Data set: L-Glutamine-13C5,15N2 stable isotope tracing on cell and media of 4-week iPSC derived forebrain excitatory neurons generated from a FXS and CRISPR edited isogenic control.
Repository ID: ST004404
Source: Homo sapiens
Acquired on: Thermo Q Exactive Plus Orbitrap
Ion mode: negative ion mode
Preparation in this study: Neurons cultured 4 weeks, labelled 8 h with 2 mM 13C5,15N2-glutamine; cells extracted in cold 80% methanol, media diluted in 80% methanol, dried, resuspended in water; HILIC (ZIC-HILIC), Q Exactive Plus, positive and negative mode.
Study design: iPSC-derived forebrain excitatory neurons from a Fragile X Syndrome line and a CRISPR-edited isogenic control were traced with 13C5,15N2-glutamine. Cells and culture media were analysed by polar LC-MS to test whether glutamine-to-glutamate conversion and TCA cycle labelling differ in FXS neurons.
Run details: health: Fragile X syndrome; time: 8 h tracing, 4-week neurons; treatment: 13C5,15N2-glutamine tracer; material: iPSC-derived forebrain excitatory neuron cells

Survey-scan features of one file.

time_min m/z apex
15.18 114.055 9.8e5
15.21 106.040 8.0e6
15.23 109.039 3.4e6
15.23 83.024 2.9e6
15.23 131.035 1.5e6
15.23 136.051 1.4e6
15.37 106.040 1.1e7
15.42 121.040 1.6e6
15.42 130.040 1.5e6
15.42 157.051 1.5e6
15.42 171.067 1.3e6
15.42 162.066 1.1e6
15.42 187.062 1.1e6
15.42 202.073 9.3e5
15.45 95.024 1.4e6
15.45 123.055 1.2e6
15.45 125.034 1.1e6
15.45 82.040 1.0e6
15.52 106.040 1.7e7
15.52 107.035 8.1e6
15.52 109.039 5.8e6
15.52 83.024 5.0e6
15.52 145.051 3.8e6
15.52 132.056 3.7e6
15.52 122.035 3.3e6
15.52 91.029 3.0e6
15.52 148.051 2.8e6
15.52 131.035 2.7e6
15.52 136.051 2.4e6
15.52 134.035 2.4e6
15.52 92.024 2.0e6
15.52 163.062 2.0e6
15.52 118.040 1.8e6
15.52 120.056 1.7e6
15.52 82.028 1.6e6
15.52 107.024 1.6e6
15.52 105.045 1.6e6
15.52 121.051 1.5e6
15.52 133.051 1.5e6
15.52 175.062 1.4e6
15.52 93.008 1.4e6
15.52 108.019 1.4e6
15.52 90.008 1.3e6
15.52 159.067 1.3e6
15.52 124.050 1.3e6
15.52 150.066 1.3e6
15.52 110.035 1.1e6
15.52 149.046 1.1e6
15.52 147.067 1.1e6
15.52 189.077 1.0e6
15.52 81.044 1.0e6
15.52 137.035 1.0e6
15.52 160.051 9.5e5
15.52 119.024 9.5e5
15.52 186.078 9.5e5
15.52 99.019 8.8e5
15.52 173.046 8.8e5
15.66 91.029 1.7e6
15.66 136.051 1.3e6
15.88 94.979 5.0e6
16.07 157.051 2.6e6
16.07 162.066 1.9e6
16.07 173.046 1.5e6
16.07 188.057 9.1e5
16.07 158.046 8.8e5
16.07 174.066 8.7e5
16.10 106.040 3.0e7
16.10 107.035 1.4e7
16.10 109.039 1.0e7
16.10 83.024 8.7e6
16.10 145.051 6.8e6
16.10 132.056 6.5e6
16.10 122.035 5.9e6
16.10 91.029 5.7e6
16.10 131.035 5.1e6
16.10 148.051 5.0e6
16.10 134.035 4.7e6
16.10 136.051 4.5e6
16.10 92.024 3.5e6
16.10 163.062 3.3e6
16.10 118.040 3.1e6
16.10 82.028 3.1e6
16.10 107.024 3.0e6
16.10 120.056 2.9e6
16.10 133.051 2.9e6
16.10 121.051 2.8e6
16.10 130.040 2.8e6
16.10 93.008 2.7e6
16.10 175.062 2.7e6
16.10 105.045 2.7e6
16.10 90.008 2.6e6
16.10 121.040 2.6e6
16.10 159.067 2.5e6
16.10 108.019 2.4e6
16.10 95.024 2.4e6
16.10 150.066 2.4e6
16.10 124.050 2.2e6
16.10 171.067 2.2e6
16.10 123.055 2.1e6
16.10 110.035 2.0e6
